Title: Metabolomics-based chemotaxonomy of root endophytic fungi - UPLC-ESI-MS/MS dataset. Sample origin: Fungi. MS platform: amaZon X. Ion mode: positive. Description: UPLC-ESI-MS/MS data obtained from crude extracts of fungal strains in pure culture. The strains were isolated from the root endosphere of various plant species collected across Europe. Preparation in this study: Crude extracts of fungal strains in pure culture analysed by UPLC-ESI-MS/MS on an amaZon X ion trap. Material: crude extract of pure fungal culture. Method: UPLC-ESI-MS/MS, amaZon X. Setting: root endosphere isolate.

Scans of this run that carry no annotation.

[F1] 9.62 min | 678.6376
368.096 4
399.053 5
407.007 10
467.085 6
503.192 4
507.108 7
565.149 11
592.229 8
598.147 9
620.255 100
621.242 33
622.200 7
631.103 4
635.178 5
641.303 9
660.283 70
661.230 23
662.256 6
667.709 5

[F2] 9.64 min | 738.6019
214.084 6
259.117 15
260.189 11
276.171 30
294.164 10
324.084 5
396.084 6
415.053 8
424.897 5
448.928 7
456.046 8
499.038 6
530.157 7
549.991 5
558.429 63
560.503 29
561.426 10
576.065 6
576.304 22
576.489 12
577.479 7
599.195 12
631.210 6
638.169 18
639.234 22
655.169 11
656.271 100
657.140 12
674.117 7
679.209 5
691.602 8
706.399 6
719.280 6
720.164 11
720.480 8
721.635 9

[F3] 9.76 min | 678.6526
291.057 11
369.928 19
370.836 8
377.008 11
398.898 10
426.835 11
438.022 10
447.053 18
453.067 8
468.275 8
477.337 10
498.286 10
499.092 12
512.077 8
527.135 10
551.124 28
565.079 41
565.254 24
566.116 11
578.210 10
592.209 8
597.116 12
598.023 10
598.219 23
617.534 12
620.175 56
621.222 10
623.022 8
632.178 8
633.370 21
634.308 22
644.239 13
659.363 11
659.648 17
660.276 100
661.324 64

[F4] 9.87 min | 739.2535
259.189 14
276.091 10
277.177 9
374.991 6
416.866 9
426.149 9
439.067 7
466.077 6
483.085 8
523.053 6
558.401 100
559.412 46
560.455 17
561.398 10
576.389 50
577.054 8
577.359 7
612.837 6
638.521 11
639.275 9
639.589 9
654.838 8
655.140 6
655.824 10
656.092 7
656.315 28
658.367 9
677.220 10
699.188 11
719.215 9
720.218 16
720.404 6
721.348 6
722.304 11
729.241 8
737.367 9

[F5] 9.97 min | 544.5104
154.913 5
170.966 5
171.145 4
174.919 15
176.959 5
187.017 10
188.999 4
194.962 7
216.012 6
220.959 12
249.054 7
257.084 7
269.095 9
290.980 7
306.990 5
329.147 10
335.173 9
340.959 5
351.053 6
358.930 5
374.022 5
375.118 7
377.186 100
377.953 20
378.187 13
393.097 21
394.158 4
402.147 5
402.964 21
411.148 35
425.709 8
473.053 5
524.868 5
528.807 6
529.140 70
535.272 5

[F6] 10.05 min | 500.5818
236.000 8
482.198 100
483.182 30
484.179 6
485.127 14

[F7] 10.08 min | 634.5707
217.987 10
235.979 5
307.966 27
309.049 5
335.991 75
336.990 15
353.964 4
420.990 44
421.980 8
449.058 18
450.145 4
521.140 100
522.117 20
549.143 51
550.149 17
617.220 5

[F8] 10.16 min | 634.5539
217.979 8
307.986 33
308.971 7
326.021 6
335.989 72
336.956 17
421.034 39
449.043 20
450.064 5
521.139 100
522.162 21
549.152 47
550.146 22
617.157 5

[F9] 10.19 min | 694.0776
565.205 9
566.208 4
579.210 8
612.216 100
613.223 33
634.291 20
635.201 8
674.373 7

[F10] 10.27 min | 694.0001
244.929 8
249.016 7
280.928 9
349.991 9
394.998 10
409.932 7
435.233 9
477.165 7
518.022 10
565.218 88
566.199 26
578.302 8
579.193 31
580.316 21
580.835 8
581.343 12
593.151 9
611.248 7
612.168 100
612.783 6
613.196 25
623.428 8
633.885 7
634.310 41
635.329 8
648.270 26
649.146 10
649.773 12
661.190 7
664.253 7
673.956 6
674.271 17
675.340 42
676.254 16
677.046 8
677.239 19

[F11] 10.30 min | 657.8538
213.928 13
216.916 25
265.006 13
270.084 16
298.899 23
309.866 15
347.053 21
394.991 14
399.054 26
411.929 15
441.084 16
458.998 28
477.026 44
483.167 23
499.209 15
500.295 15
506.209 23
532.272 17
554.227 32
583.148 23
598.117 27
610.022 16
610.327 31
611.304 14
612.250 65
613.158 43
623.335 41
625.178 18
634.115 15
634.372 15
637.901 16
638.238 32
639.024 14
641.056 18
641.302 100
642.414 43

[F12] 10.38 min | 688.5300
206.991 41
256.985 41
262.247 18
275.959 25
276.960 21
293.834 40
304.990 26
308.897 28
313.084 29
354.053 19
359.945 31
364.150 64
368.834 29
374.056 26
389.085 57
391.241 29
400.898 21
410.165 36
422.968 30
509.022 23
549.398 25
549.711 58
560.933 28
578.929 52
579.929 21
589.110 45
600.190 30
602.240 30
634.053 31
641.362 40
643.407 27
651.459 57
669.022 23
669.398 25
669.964 31
671.324 100
